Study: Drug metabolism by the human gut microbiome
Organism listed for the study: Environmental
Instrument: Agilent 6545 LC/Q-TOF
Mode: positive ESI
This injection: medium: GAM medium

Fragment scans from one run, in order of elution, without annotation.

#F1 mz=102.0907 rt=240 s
101.1444 (Intensität 1.000)

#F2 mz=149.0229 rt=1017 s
115.0533 (Intensität 0.948); 115.0703 (Intensität 0.165); 115.8394 (Intensität 0.240); 117.0706 (Intensität 1.000)
